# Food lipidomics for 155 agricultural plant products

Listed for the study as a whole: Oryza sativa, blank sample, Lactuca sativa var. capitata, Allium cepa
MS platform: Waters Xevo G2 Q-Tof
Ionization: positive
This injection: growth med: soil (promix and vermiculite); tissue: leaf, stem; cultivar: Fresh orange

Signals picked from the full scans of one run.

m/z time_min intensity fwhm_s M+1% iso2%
392.293 11.79 4.8e2 3 - -
872.578 11.79 4.0e2 1 - -
719.448 11.79 3.8e2 3 - -
893.543 11.79 3.4e2 1 - -
714.506 11.80 9.4e2 8 - -
392.284 11.80 4.4e2 3 - -
170.127 11.81 7.5e2 3 - -
871.575 11.81 5.6e2 3 - -
695.460 11.81 5.2e2 4 - -
165.132 11.81 3.2e2 2 - -
712.485 11.82 9.1e2 1 - -
758.567 11.82 3.3e2 4 - -
693.442 11.82 3.1e2 3 - -
871.562 11.82 4.9e2 2 - -
279.161 11.83 4.8e2 2 - -
673.471 11.83 3.5e2 2 - -
183.147 11.83 3.4e2 2 - -
782.574 11.83 3.2e2 1 - -
716.518 11.84 4.3e2 2 - -
692.523 11.84 3.5e2 2 - -
710.473 11.84 3.3e2 3 - -
149.932 11.84 7.9e2 3 - -
719.470 11.84 4.4e2 3 - -
171.148 11.84 4.1e2 3 - -
871.577 11.85 7.3e2 1 77 -
338.338 11.85 3.5e2 2 - -
169.134 11.85 6.5e2 3 - -
199.170 11.85 4.0e2 2 - -
690.510 11.86 9.8e2 6 - -
1365.294 11.86 6.7e2 4 - -
1389.269 11.86 3.1e2 2 - -
170.131 11.86 7.8e2 3 - -
690.475 11.86 6.0e2 3 - -
893.533 11.87 4.9e2 1 64 -
713.486 11.87 4.5e2 6 - -
717.435 11.87 3.5e2 2 - -
575.477 11.88 3.1e2 2 - -
125.104 11.88 3.1e2 3 - -
125.107 11.88 4.2e2 2 - -
715.519 11.88 3.8e2 4 - -
716.530 11.88 3.6e2 4 - -
893.541 11.89 4.6e2 4 - -
427.380 11.89 3.6e2 2 - -
860.917 11.89 3.3e2 2 - -
691.518 11.89 4.5e2 2 - -
190.958 11.89 6.8e2 2 - -
871.589 11.89 4.3e2 3 - -
871.560 11.90 3.8e2 6 - -
129.098 11.90 3.1e2 2 - -
391.269 11.90 6.7e2 2 - -
139.123 11.90 4.8e2 3 - -
719.454 11.92 3.8e2 6 - -
1456.357 11.92 3.1e2 2 - -
153.128 11.92 3.1e2 1 - -
170.128 11.92 1.0e3 6 - -
183.150 11.92 3.1e2 4 - -
688.475 11.93 6.5e2 4 - -
536.428 11.93 4.5e2 2 - -
129.102 11.93 4.5e2 2 - -
207.160 11.93 3.1e2 3 - -
691.507 11.94 4.1e2 2 - -
139.120 11.94 3.6e2 1 - -
871.575 11.94 7.5e2 3 - -
697.470 11.95 3.5e2 2 - -
689.468 11.95 3.3e2 1 - -
758.581 11.95 3.1e2 2 - -
690.499 11.95 1.2e3 3 - -
712.498 11.95 4.7e2 3 - -
279.156 11.95 4.7e2 2 - -
894.549 11.95 4.0e2 2 - -
713.493 11.96 4.1e2 3 - -
872.561 11.96 3.4e2 3 - -
169.131 11.97 7.4e2 5 - -
1366.309 11.97 6.2e2 8 - -
279.166 11.97 4.8e2 4 - -
1365.275 11.97 5.2e2 3 - -
139.124 11.97 3.4e2 2 - -
893.542 11.98 4.2e2 2 - -
147.925 11.98 5.1e2 2 - -
125.106 11.98 4.6e2 1 - -
142.120 11.98 3.7e2 1 - -
695.445 11.99 4.8e2 2 - -
1366.289 11.99 5.9e2 6 33 -
111.090 11.99 5.8e2 3 - -
409.377 11.99 5.3e2 3 - -
720.472 11.99 3.5e2 2 - -
241.205 11.99 3.3e2 2 - -
147.931 12.00 9.6e2 7 - -
183.148 12.00 4.7e2 2 - -
171.145 12.00 4.2e2 2 - -
190.956 12.00 6.8e2 8 - -
715.512 12.00 5.8e2 3 - -
139.121 12.00 5.0e2 2 - -
392.289 12.00 4.0e2 3 - -
118.085 12.00 3.7e2 3 - -
575.501 12.01 6.4e2 2 - -
673.476 12.01 3.3e2 2 - -
241.198 12.01 3.2e2 2 - -
872.576 12.01 3.9e2 2 - -
688.488 12.02 6.4e2 6 - -
149.930 12.03 9.3e2 11 - -
712.476 12.03 8.0e2 4 - -
188.960 12.03 5.8e2 6 - -
872.597 12.03 3.5e2 2 - -
1365.310 12.03 3.8e2 4 - -
167.030 12.03 3.4e2 4 - -
118.085 12.03 3.1e2 2 - -
717.441 12.04 3.3e2 4 - -
673.483 12.04 6.1e2 1 - -
691.514 12.04 5.9e2 2 - -
894.546 12.04 4.7e2 2 - -
871.575 12.05 5.7e2 5 - -
1367.293 12.05 3.5e2 2 - -
716.523 12.05 5.3e2 2 - -
139.115 12.05 3.5e2 1 - -
719.458 12.06 3.9e2 3 - -
692.517 12.06 3.2e2 3 - -
695.465 12.06 4.7e2 4 - -
147.931 12.07 9.8e2 3 - -
872.565 12.07 3.8e2 2 - -
575.507 12.07 4.3e2 2 - -
691.502 12.07 4.0e2 3 - -
409.383 12.07 1.1e3 4 - -
167.030 12.09 3.3e2 1 - -
714.505 12.09 1.0e3 11 - -
125.106 12.09 4.6e2 3 - -
409.380 12.10 9.6e2 4 - -
188.956 12.10 8.0e2 4 - -
715.524 12.10 3.6e2 4 - -
716.532 12.10 3.5e2 1 - -
191.067 12.10 3.3e2 1 - -
111.091 12.10 6.6e2 2 - -
1365.316 12.10 4.1e2 2 - -
712.485 12.11 9.3e2 11 - -
758.569 12.11 4.4e2 4 - -
710.473 12.12 4.6e2 1 - -
1366.292 12.12 5.6e2 3 50 -
171.142 12.12 5.5e2 2 - -
279.164 12.12 3.3e2 2 - -
690.510 12.13 1.2e3 14 - -
575.519 12.13 6.8e2 2 - -
688.469 12.13 3.9e2 2 - -
207.156 12.14 3.4e2 3 - -
695.457 12.14 6.1e2 2 - -
167.034 12.14 4.8e2 4 - -
410.382 12.15 4.2e2 5 - -
871.572 12.16 5.4e2 3 - -
125.108 12.16 3.2e2 2 - -
392.289 12.17 5.1e2 4 - -
715.509 12.17 4.6e2 2 - -
536.438 12.17 3.8e2 3 - -
170.126 12.17 1.0e3 2 - -
190.958 12.17 7.6e2 13 - -
279.157 12.17 3.7e2 2 - -
188.953 12.18 8.1e2 1 - -
170.133 12.18 7.7e2 2 - -
710.485 12.19 3.4e2 1 - -
391.280 12.19 1.3e3 2 - -
691.513 12.20 3.9e2 6 - -
714.509 12.20 8.1e2 10 - -
871.554 12.20 5.2e2 2 - -
125.106 12.20 3.2e2 2 - -
691.499 12.21 4.3e2 1 - -
149.028 12.21 3.6e2 2 - -
716.517 12.21 3.4e2 3 - -
893.542 12.22 3.3e2 4 - -
170.128 12.22 1.2e3 5 - -
780.555 12.22 3.4e2 1 - -
139.123 12.22 3.1e2 6 - -
188.958 12.23 1.1e3 4 - -
130.047 12.23 3.7e2 2 - -
167.033 12.23 3.5e2 3 - -
970.914 12.23 4.7e2 2 - -
712.502 12.23 5.0e2 4 - -
719.474 12.23 4.4e2 1 - -
149.020 12.24 8.8e2 5 - -
970.928 12.24 6.5e2 1 - -
871.578 12.24 5.3e2 3 - -
169.128 12.24 4.7e2 4 - -
756.543 12.24 3.9e2 2 - -
279.164 12.24 3.3e2 2 - -
715.522 12.25 3.1e2 2 - -
690.496 12.26 1.1e3 4 - -
149.023 12.26 9.3e2 18 - -
129.102 12.26 6.6e2 2 - -
125.106 12.27 3.6e2 5 - -
714.498 12.28 6.7e2 3 - -
716.525 12.28 4.6e2 2 - -
893.530 12.28 3.4e2 2 - -
199.176 12.28 3.3e2 2 - -
758.560 12.29 3.8e2 4 - -
536.429 12.29 4.5e2 2 - -
970.919 12.29 3.7e2 3 - -
118.086 12.29 3.2e2 4 - -
688.481 12.30 7.4e2 2 - -
712.482 12.30 6.2e2 2 - -
125.110 12.30 4.3e2 2 - -
713.498 12.30 4.0e2 8 - -
690.507 12.30 1.0e3 5 41 -
183.143 12.30 3.4e2 3 - -
